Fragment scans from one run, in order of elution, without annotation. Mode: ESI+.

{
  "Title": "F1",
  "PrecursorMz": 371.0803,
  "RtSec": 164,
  "mass_to_charge": [205.018, 223.029, 187.007, 241.039, 206.021, 188.009, 224.032, 259.048, 225.029, 242.040, 179.041, 129.103, 86.096, 195.035, 196.061, 163.009, 181.053],
  "int": [1.000, 0.748, 0.533, 0.276, 0.083, 0.057, 0.052, 0.044, 0.030, 0.025, 0.023, 0.019, 0.015, 0.015, 0.015, 0.014, 0.014]
}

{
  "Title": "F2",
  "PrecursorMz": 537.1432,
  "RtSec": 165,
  "mass_to_charge": [205.018, 223.028, 241.039, 371.081, 187.007, 206.023, 224.032, 389.094, 372.083, 259.049, 390.091, 242.043, 373.080, 136.074, 378.154, 353.068, 377.143, 245.028, 227.018, 260.052, 156.078, 212.145, 155.071],
  "int": [1.000, 0.904, 0.459, 0.335, 0.142, 0.110, 0.110, 0.091, 0.062, 0.059, 0.036, 0.035, 0.027, 0.020, 0.020, 0.020, 0.017, 0.016, 0.012, 0.012, 0.011, 0.011, 0.011]
}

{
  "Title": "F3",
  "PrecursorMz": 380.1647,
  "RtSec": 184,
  "mass_to_charge": [203.064, 177.049, 170.085, 204.054, 324.101, 150.038, 171.087, 205.060, 178.051, 179.045, 221.073, 306.091, 157.078, 120.082, 325.109, 169.075, 206.042, 279.081, 176.053, 253.067],
  "int": [1.000, 0.503, 0.308, 0.117, 0.063, 0.054, 0.048, 0.044, 0.040, 0.027, 0.025, 0.024, 0.023, 0.019, 0.018, 0.017, 0.015, 0.015, 0.015, 0.013]
}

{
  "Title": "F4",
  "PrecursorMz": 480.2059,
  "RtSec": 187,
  "mass_to_charge": [388.121, 149.084, 406.134, 180.048, 181.055, 370.112, 179.017, 389.125, 150.092, 328.100, 148.077, 462.195, 407.136, 191.070, 480.205, 352.098, 120.082, 390.118, 152.054, 371.120, 162.093, 164.105, 182.054, 354.090, 408.138, 302.083, 147.067, 180.023],
  "int": [1.000, 0.822, 0.483, 0.477, 0.447, 0.333, 0.273, 0.253, 0.250, 0.241, 0.157, 0.115, 0.110, 0.108, 0.104, 0.093, 0.090, 0.085, 0.084, 0.082, 0.076, 0.071, 0.061, 0.051, 0.050, 0.049, 0.048, 0.048]
}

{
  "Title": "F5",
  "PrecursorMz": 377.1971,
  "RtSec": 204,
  "mass_to_charge": [377.197, 359.158, 120.082, 331.164, 323.087, 86.096, 313.110, 374.690, 271.099, 375.179, 304.106, 374.186, 126.045, 160.097, 191.066],
  "int": [1.000, 0.233, 0.199, 0.199, 0.187, 0.172, 0.150, 0.147, 0.138, 0.136, 0.128, 0.125, 0.121, 0.121, 0.117]
}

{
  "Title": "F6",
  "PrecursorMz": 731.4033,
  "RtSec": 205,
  "mass_to_charge": [731.405, 644.009, 120.082, 201.121, 229.156],
  "int": [1.000, 0.037, 0.036, 0.031, 0.030]
}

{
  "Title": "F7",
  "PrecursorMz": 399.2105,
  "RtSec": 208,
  "mass_to_charge": [399.210, 266.104, 396.200, 355.088, 396.698, 343.090, 89.059, 349.182, 373.096, 180.105, 346.278, 325.081, 268.099, 361.186, 381.318, 84.082, 248.095],
  "int": [1.000, 0.301, 0.204, 0.183, 0.168, 0.133, 0.130, 0.130, 0.126, 0.119, 0.115, 0.102, 0.084, 0.081, 0.081, 0.078, 0.075]
}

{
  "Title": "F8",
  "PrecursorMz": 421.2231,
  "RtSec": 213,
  "mass_to_charge": [421.222, 150.091, 419.226, 86.098, 249.113],
  "int": [1.000, 0.159, 0.146, 0.116, 0.107]
}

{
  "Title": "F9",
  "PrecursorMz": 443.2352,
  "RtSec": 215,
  "mass_to_charge": [443.235, 440.227, 440.729, 393.211, 89.060, 437.237, 418.215, 361.184, 305.162, 133.085, 349.185, 418.717, 405.213, 261.131, 251.077, 441.229, 331.174, 277.098, 441.726, 406.208, 199.107, 186.091, 374.187, 189.040, 317.158, 307.104, 180.103, 213.027],
  "int": [1.000, 0.170, 0.086, 0.043, 0.038, 0.033, 0.032, 0.032, 0.031, 0.028, 0.027, 0.024, 0.023, 0.022, 0.020, 0.018, 0.017, 0.017, 0.017, 0.016, 0.015, 0.015, 0.015, 0.015, 0.015, 0.013, 0.013, 0.012]
}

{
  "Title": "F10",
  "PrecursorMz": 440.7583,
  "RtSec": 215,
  "mass_to_charge": [405.212, 349.183, 393.208, 418.215, 89.059, 437.241, 305.159, 133.085, 361.180, 233.070, 185.075, 317.152, 195.063, 277.095, 418.723, 225.135, 162.090, 394.216, 438.260, 189.049],
  "int": [1.000, 0.900, 0.712, 0.611, 0.570, 0.564, 0.534, 0.531, 0.325, 0.299, 0.284, 0.268, 0.266, 0.258, 0.232, 0.229, 0.227, 0.227, 0.214, 0.201]
}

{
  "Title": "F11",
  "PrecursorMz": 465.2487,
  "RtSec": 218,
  "mass_to_charge": [465.249, 462.241, 462.742, 393.208, 463.244, 89.061, 305.159, 437.239, 349.186, 405.211, 449.236, 361.184, 375.206, 440.230, 155.075, 440.731, 317.155, 261.125, 233.071, 343.166, 153.017, 144.079, 185.073, 287.152, 441.230, 129.098, 188.074, 139.054],
  "int": [1.000, 0.145, 0.068, 0.046, 0.045, 0.041, 0.040, 0.036, 0.032, 0.024, 0.022, 0.015, 0.014, 0.013, 0.012, 0.012, 0.012, 0.012, 0.011, 0.011, 0.011, 0.010, 0.010, 0.010, 0.010, 0.009, 0.009, 0.009]
}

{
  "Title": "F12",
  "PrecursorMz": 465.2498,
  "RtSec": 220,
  "mass_to_charge": [465.250, 462.240, 462.735, 156.074, 137.060, 303.023, 349.185, 86.098, 110.073, 211.086, 381.142, 178.081, 305.159],
  "int": [1.000, 0.096, 0.080, 0.049, 0.046, 0.045, 0.041, 0.041, 0.041, 0.040, 0.040, 0.040, 0.039]
}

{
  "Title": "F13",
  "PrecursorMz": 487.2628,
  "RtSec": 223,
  "mass_to_charge": [487.264, 153.019, 349.190, 484.307, 137.062, 484.253, 437.238, 485.226, 327.083, 199.111, 157.134, 438.304, 481.262, 287.055, 485.300],
  "int": [1.000, 0.175, 0.097, 0.092, 0.077, 0.074, 0.073, 0.072, 0.062, 0.059, 0.056, 0.054, 0.054, 0.051, 0.051]
}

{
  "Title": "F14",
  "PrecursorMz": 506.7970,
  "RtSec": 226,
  "mass_to_charge": [120.082, 361.072, 449.240, 360.149, 418.243, 133.084, 359.149, 355.053, 207.034, 189.025, 393.210, 157.096, 180.105, 261.134, 359.096, 228.099, 177.112, 493.265, 159.095, 259.093, 181.062, 195.044, 136.073],
  "int": [1.000, 0.908, 0.874, 0.816, 0.714, 0.699, 0.631, 0.553, 0.529, 0.520, 0.520, 0.514, 0.500, 0.490, 0.485, 0.480, 0.471, 0.461, 0.451, 0.442, 0.408, 0.383, 0.374]
}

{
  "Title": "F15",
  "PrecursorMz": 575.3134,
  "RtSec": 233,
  "mass_to_charge": [575.315, 572.303, 572.813, 525.286, 573.320, 481.264, 120.082, 133.087, 493.260, 173.088, 129.101],
  "int": [1.000, 0.054, 0.028, 0.027, 0.024, 0.024, 0.023, 0.022, 0.022, 0.018, 0.016]
}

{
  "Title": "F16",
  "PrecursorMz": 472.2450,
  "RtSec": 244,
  "mass_to_charge": [180.103, 347.160, 181.103, 369.193, 168.066, 124.075, 345.145, 433.154, 351.181, 346.152, 333.179, 136.084, 147.047, 303.169, 117.071, 270.002],
  "int": [1.000, 0.204, 0.142, 0.114, 0.110, 0.107, 0.096, 0.090, 0.076, 0.075, 0.065, 0.061, 0.057, 0.052, 0.048, 0.046]
}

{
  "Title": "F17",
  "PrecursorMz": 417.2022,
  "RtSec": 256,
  "mass_to_charge": [292.119, 232.098, 220.098, 293.122, 274.107, 83.084, 417.204, 218.083, 180.100, 204.103, 186.092, 126.091, 134.095, 233.100, 264.124, 219.092, 214.087, 114.055, 178.086, 246.111, 193.114, 162.089, 251.104, 81.069, 176.107, 291.103, 357.184, 84.083],
  "int": [1.000, 0.431, 0.127, 0.115, 0.101, 0.099, 0.097, 0.092, 0.091, 0.080, 0.074, 0.072, 0.071, 0.070, 0.064, 0.061, 0.046, 0.043, 0.043, 0.040, 0.037, 0.037, 0.036, 0.035, 0.034, 0.034, 0.034, 0.034]
}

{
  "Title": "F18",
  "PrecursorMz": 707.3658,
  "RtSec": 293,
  "mass_to_charge": [595.348, 707.364, 470.266, 596.349, 471.270, 582.282, 705.351, 580.267, 417.206, 345.177, 564.269, 457.196, 581.271, 583.283, 292.117, 439.184, 290.105, 379.167, 455.177, 597.342, 397.183, 456.192, 343.167, 644.010, 220.105, 522.262, 346.188, 440.198],
  "int": [1.000, 0.607, 0.570, 0.333, 0.269, 0.220, 0.217, 0.194, 0.183, 0.152, 0.135, 0.131, 0.116, 0.116, 0.104, 0.097, 0.085, 0.083, 0.072, 0.059, 0.055, 0.054, 0.046, 0.045, 0.044, 0.043, 0.041, 0.041]
}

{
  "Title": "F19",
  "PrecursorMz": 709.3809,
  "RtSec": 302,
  "mass_to_charge": [292.120, 595.350, 470.262, 293.119, 417.201, 596.355, 471.264, 345.182, 290.103, 597.353, 346.184, 294.124, 291.137, 416.221, 246.117, 292.065, 465.228],
  "int": [1.000, 0.595, 0.442, 0.233, 0.193, 0.144, 0.142, 0.080, 0.049, 0.046, 0.038, 0.037, 0.034, 0.027, 0.026, 0.023, 0.023]
}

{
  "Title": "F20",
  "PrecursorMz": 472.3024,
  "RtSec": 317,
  "mass_to_charge": [472.299, 399.327, 454.288],
  "int": [1.000, 0.191, 0.158]
}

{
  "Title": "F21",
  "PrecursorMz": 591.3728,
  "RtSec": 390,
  "mass_to_charge": [591.371, 301.154, 180.101, 299.141, 533.361, 588.406, 302.159, 300.148, 589.406],
  "int": [1.000, 0.228, 0.157, 0.103, 0.095, 0.050, 0.038, 0.038, 0.031]
}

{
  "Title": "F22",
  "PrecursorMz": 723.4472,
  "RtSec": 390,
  "mass_to_charge": [723.452, 665.436],
  "int": [1.000, 0.040]
}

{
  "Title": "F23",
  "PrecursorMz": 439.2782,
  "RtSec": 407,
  "mass_to_charge": [439.278, 128.955],
  "int": [1.000, 0.061]
}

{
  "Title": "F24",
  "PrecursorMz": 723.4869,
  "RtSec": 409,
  "mass_to_charge": [723.486],
  "int": [1.000]
}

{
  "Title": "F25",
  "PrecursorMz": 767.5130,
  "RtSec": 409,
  "mass_to_charge": [767.511, 399.289, 359.294, 400.290, 755.531, 163.148, 360.300, 433.265],
  "int": [1.000, 0.143, 0.115, 0.074, 0.053, 0.044, 0.039, 0.029]
}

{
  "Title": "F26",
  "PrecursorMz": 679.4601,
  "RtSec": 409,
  "mass_to_charge": [679.462, 301.139],
  "int": [1.000, 0.137]
}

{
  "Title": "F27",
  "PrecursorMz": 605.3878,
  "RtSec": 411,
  "mass_to_charge": [605.387, 415.255, 397.240, 359.295, 433.267, 416.255, 195.139, 360.299, 149.132, 547.383, 95.084, 163.151, 398.243, 177.164, 135.115, 417.258, 451.269, 249.185, 434.263, 181.125, 323.273, 121.102, 357.280, 399.250, 438.261, 351.186, 109.105, 187.147],
  "int": [1.000, 0.618, 0.437, 0.302, 0.264, 0.134, 0.130, 0.116, 0.112, 0.105, 0.101, 0.096, 0.085, 0.084, 0.081, 0.070, 0.066, 0.065, 0.065, 0.062, 0.059, 0.051, 0.049, 0.046, 0.046, 0.045, 0.041, 0.041]
}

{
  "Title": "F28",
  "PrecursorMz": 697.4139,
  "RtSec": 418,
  "mass_to_charge": [697.415, 639.420],
  "int": [1.000, 0.021]
}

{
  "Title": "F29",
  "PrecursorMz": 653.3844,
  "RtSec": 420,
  "mass_to_charge": [653.386, 337.185, 355.194, 338.188, 356.195, 335.180, 336.185, 353.197, 614.437, 339.199, 354.074, 509.522, 615.442],
  "int": [1.000, 0.808, 0.602, 0.112, 0.104, 0.097, 0.068, 0.064, 0.055, 0.054, 0.046, 0.044, 0.043]
}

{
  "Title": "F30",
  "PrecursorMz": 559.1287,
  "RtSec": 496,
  "mass_to_charge": [559.131, 184.889],
  "int": [1.000, 0.076]
}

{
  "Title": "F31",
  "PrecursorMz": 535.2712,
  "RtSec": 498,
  "mass_to_charge": [535.271, 447.221, 285.009, 507.273, 435.249, 282.281, 508.279, 223.066, 73.047, 225.044, 355.064, 448.219, 509.290, 433.198, 281.055, 506.233, 267.003],
  "int": [1.000, 0.162, 0.102, 0.097, 0.095, 0.084, 0.083, 0.078, 0.068, 0.066, 0.061, 0.054, 0.053, 0.049, 0.042, 0.041, 0.041]
}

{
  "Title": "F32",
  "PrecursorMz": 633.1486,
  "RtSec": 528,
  "mass_to_charge": [633.150, 357.069, 356.072, 184.889, 225.058, 358.070, 223.062, 373.098, 329.244, 431.097, 355.072],
  "int": [1.000, 0.064, 0.019, 0.018, 0.015, 0.015, 0.012, 0.012, 0.011, 0.011, 0.010]
}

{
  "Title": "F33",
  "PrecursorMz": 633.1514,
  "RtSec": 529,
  "mass_to_charge": [633.149, 357.069, 223.065, 355.068, 301.061, 356.068, 285.007, 329.242, 358.063, 287.009, 224.061, 225.053],
  "int": [1.000, 0.050, 0.037, 0.026, 0.024, 0.017, 0.016, 0.015, 0.014, 0.013, 0.011, 0.010]
}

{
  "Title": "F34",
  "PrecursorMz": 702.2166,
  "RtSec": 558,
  "mass_to_charge": [355.070, 356.071, 299.061, 285.008, 341.021, 281.049, 223.064, 373.109, 371.102, 445.114, 226.955, 430.077, 184.890, 429.092, 360.029, 359.038],
  "int": [1.000, 0.311, 0.254, 0.227, 0.197, 0.191, 0.178, 0.153, 0.151, 0.142, 0.140, 0.140, 0.124, 0.117, 0.113, 0.110]
}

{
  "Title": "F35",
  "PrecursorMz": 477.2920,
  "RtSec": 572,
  "mass_to_charge": [253.044, 309.106, 365.170, 184.889, 254.045, 310.108, 366.173, 177.013, 461.258, 147.116, 242.853, 80.948, 244.848],
  "int": [1.000, 0.660, 0.438, 0.218, 0.172, 0.099, 0.098, 0.091, 0.091, 0.058, 0.053, 0.052, 0.045]
}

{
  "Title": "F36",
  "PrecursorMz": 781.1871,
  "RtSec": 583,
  "mass_to_charge": [781.188, 355.073, 357.065, 299.061, 356.070, 343.017, 225.066, 342.772, 283.044, 361.029, 149.045, 300.064, 359.030, 150.047, 372.105, 360.026, 267.997, 341.017, 216.924, 430.092],
  "int": [1.000, 0.045, 0.031, 0.021, 0.018, 0.016, 0.012, 0.012, 0.012, 0.011, 0.011, 0.011, 0.010, 0.010, 0.010, 0.009, 0.009, 0.009, 0.008, 0.008]
}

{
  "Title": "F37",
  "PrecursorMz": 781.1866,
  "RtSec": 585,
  "mass_to_charge": [781.184, 357.063, 429.327, 285.016, 184.890, 372.098],
  "int": [1.000, 0.085, 0.035, 0.027, 0.026, 0.026]
}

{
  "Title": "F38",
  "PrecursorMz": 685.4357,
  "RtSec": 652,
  "mass_to_charge": [685.435],
  "int": [1.000]
}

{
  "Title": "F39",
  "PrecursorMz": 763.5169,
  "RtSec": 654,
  "mass_to_charge": [101.071, 226.949, 216.922, 158.965, 706.642, 102.076],
  "int": [1.000, 0.253, 0.131, 0.099, 0.068, 0.052]
}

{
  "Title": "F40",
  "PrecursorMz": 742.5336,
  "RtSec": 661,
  "mass_to_charge": [742.534, 460.282, 216.923, 226.954, 461.276, 740.497],
  "int": [1.000, 0.172, 0.132, 0.087, 0.046, 0.037]
}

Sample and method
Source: Homo sapiens
Instrument: maXis
Preparation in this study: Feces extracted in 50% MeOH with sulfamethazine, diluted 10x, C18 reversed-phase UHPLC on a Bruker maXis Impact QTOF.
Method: C18 RP-UHPLC, Bruker maXis Impact
Material: feces
Extract: 50% methanol
Clinical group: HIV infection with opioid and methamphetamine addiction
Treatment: no buffer
Study: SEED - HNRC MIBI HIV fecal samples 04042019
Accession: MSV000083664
